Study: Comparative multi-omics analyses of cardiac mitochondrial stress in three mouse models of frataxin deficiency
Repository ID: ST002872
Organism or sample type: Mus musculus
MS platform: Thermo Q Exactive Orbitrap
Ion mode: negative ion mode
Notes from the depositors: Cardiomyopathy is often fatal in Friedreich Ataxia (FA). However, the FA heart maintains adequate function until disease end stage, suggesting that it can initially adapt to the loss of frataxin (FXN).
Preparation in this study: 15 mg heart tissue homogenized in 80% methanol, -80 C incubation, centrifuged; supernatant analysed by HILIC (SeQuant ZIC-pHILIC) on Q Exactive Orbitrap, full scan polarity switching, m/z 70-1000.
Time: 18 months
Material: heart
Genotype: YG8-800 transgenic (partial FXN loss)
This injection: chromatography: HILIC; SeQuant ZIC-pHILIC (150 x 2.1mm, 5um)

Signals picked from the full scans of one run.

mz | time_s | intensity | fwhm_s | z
107.036 | 1133 | 5.7e5 | 13 | -
149.047 | 1133 | 5.6e5 | 13 | -
154.062 | 1133 | 5.6e5 | 13 | -
143.046 | 1133 | 5.4e5 | 13 | -
168.041 | 1133 | 5.4e5 | 13 | -
145.052 | 1133 | 5.3e5 | 13 | -
167.046 | 1133 | 5.2e5 | 13 | 1
118.041 | 1133 | 5.2e5 | 13 | -
150.067 | 1133 | 5.2e5 | 13 | -
104.025 | 1133 | 5.1e5 | 13 | -
144.030 | 1133 | 5.1e5 | 15 | -
130.041 | 1133 | 5.1e5 | 13 | -
146.036 | 1133 | 5.0e5 | 13 | -
124.015 | 1133 | 4.9e5 | 13 | -
163.062 | 1133 | 4.9e5 | 13 | -
149.994 | 1133 | 4.9e5 | 13 | -
138.067 | 1133 | 4.6e5 | 13 | -
171.041 | 1133 | 4.4e5 | 13 | -
175.062 | 1133 | 4.4e5 | 13 | -
135.031 | 1133 | 4.3e5 | 13 | -
75.009 | 1134 | 4.4e6 | 11 | 1
100.004 | 1134 | 1.5e6 | 34 | -
72.993 | 1134 | 1.3e6 | 34 | -
130.014 | 1134 | 7.7e5 | 32 | -
133.014 | 1143 | 1.8e6 | 25 | 1
88.988 | 1143 | 5.0e5 | 27 | -
106.041 | 1146 | 7.4e6 | 5 | -
75.009 | 1146 | 4.1e6 | 9 | -
76.988 | 1146 | 1.6e6 | 30 | -
92.011 | 1146 | 1.0e6 | 34 | -
87.009 | 1146 | 7.3e5 | 34 | -
91.004 | 1146 | 7.2e5 | 34 | -
90.020 | 1146 | 5.5e5 | 34 | -
89.996 | 1146 | 5.2e5 | 34 | -
142.026 | 1146 | 4.2e5 | 11 | -
98.025 | 1147 | 8.9e6 | 13 | 1
84.009 | 1147 | 2.5e6 | 34 | -
73.017 | 1147 | 2.1e6 | 28 | -
74.025 | 1148 | 1.0e6 | 10 | -
115.015 | 1148 | 7.2e5 | 13 | -
127.015 | 1148 | 6.9e5 | 11 | -
139.015 | 1148 | 6.4e5 | 11 | -
89.024 | 1148 | 5.8e5 | 16 | -
124.015 | 1148 | 5.5e5 | 10 | -
107.025 | 1149 | 4.5e6 | 9 | 1
122.036 | 1149 | 4.1e6 | 9 | -
125.036 | 1149 | 3.8e6 | 9 | -
113.036 | 1149 | 3.4e6 | 9 | 1
111.020 | 1149 | 3.0e6 | 11 | 1
137.036 | 1149 | 2.6e6 | 9 | 1
108.020 | 1149 | 2.5e6 | 9 | -
95.025 | 1149 | 2.2e6 | 9 | -
92.025 | 1149 | 2.1e6 | 9 | 1
99.020 | 1149 | 2.0e6 | 11 | -
123.020 | 1149 | 1.7e6 | 9 | -
138.031 | 1149 | 1.6e6 | 9 | -
128.035 | 1149 | 1.4e6 | 11 | -
116.035 | 1149 | 1.4e6 | 11 | -
169.062 | 1149 | 1.3e6 | 9 | 1
155.046 | 1149 | 1.3e6 | 9 | 1
141.030 | 1149 | 1.3e6 | 11 | -
93.009 | 1149 | 1.2e6 | 9 | -
178.062 | 1149 | 1.2e6 | 7 | -
120.020 | 1149 | 1.0e6 | 9 | -
135.020 | 1149 | 1.0e6 | 9 | -
149.047 | 1149 | 9.6e5 | 7 | -
126.031 | 1149 | 9.5e5 | 9 | -
153.030 | 1149 | 9.3e5 | 11 | -
126.020 | 1149 | 8.9e5 | 11 | -
146.036 | 1149 | 8.9e5 | 7 | -
109.004 | 1149 | 8.6e5 | 11 | -
131.036 | 1149 | 7.6e5 | 6 | -
168.041 | 1149 | 7.3e5 | 9 | -
104.025 | 1149 | 7.1e5 | 7 | -
143.046 | 1149 | 6.9e5 | 9 | -
133.052 | 1149 | 6.8e5 | 6 | -
135.031 | 1149 | 6.3e5 | 7 | -
176.046 | 1149 | 6.1e5 | 7 | -
98.036 | 1149 | 6.1e5 | 7 | -
194.057 | 1149 | 5.6e5 | 9 | -
137.047 | 1149 | 5.5e5 | 7 | -
99.009 | 1149 | 5.4e5 | 10 | -
149.994 | 1149 | 5.4e5 | 9 | -
121.052 | 1149 | 5.3e5 | 7 | -
156.041 | 1149 | 5.0e5 | 9 | -
149.035 | 1149 | 4.9e5 | 7 | -
132.020 | 1149 | 4.8e5 | 7 | -
208.073 | 1149 | 4.5e5 | 7 | -
165.042 | 1149 | 4.4e5 | 9 | -
141.017 | 1150 | 3.2e6 | 6 | 1
119.035 | 1150 | 2.0e6 | 7 | 1
132.057 | 1150 | 1.8e6 | 5 | -
107.036 | 1150 | 1.2e6 | 6 | -
177.040 | 1150 | 1.2e6 | 9 | 1
179.057 | 1150 | 8.3e5 | 7 | -
179.014 | 1150 | 8.1e5 | 4 | -
155.002 | 1150 | 5.8e5 | 7 | -
205.073 | 1150 | 5.6e5 | 6 | -
180.078 | 1150 | 5.0e5 | 5 | -
135.056 | 1150 | 4.7e5 | 6 | -
171.068 | 1150 | 4.5e5 | 5 | -
141.067 | 1150 | 4.4e5 | 6 | -
134.047 | 1150 | 4.4e5 | 9 | -
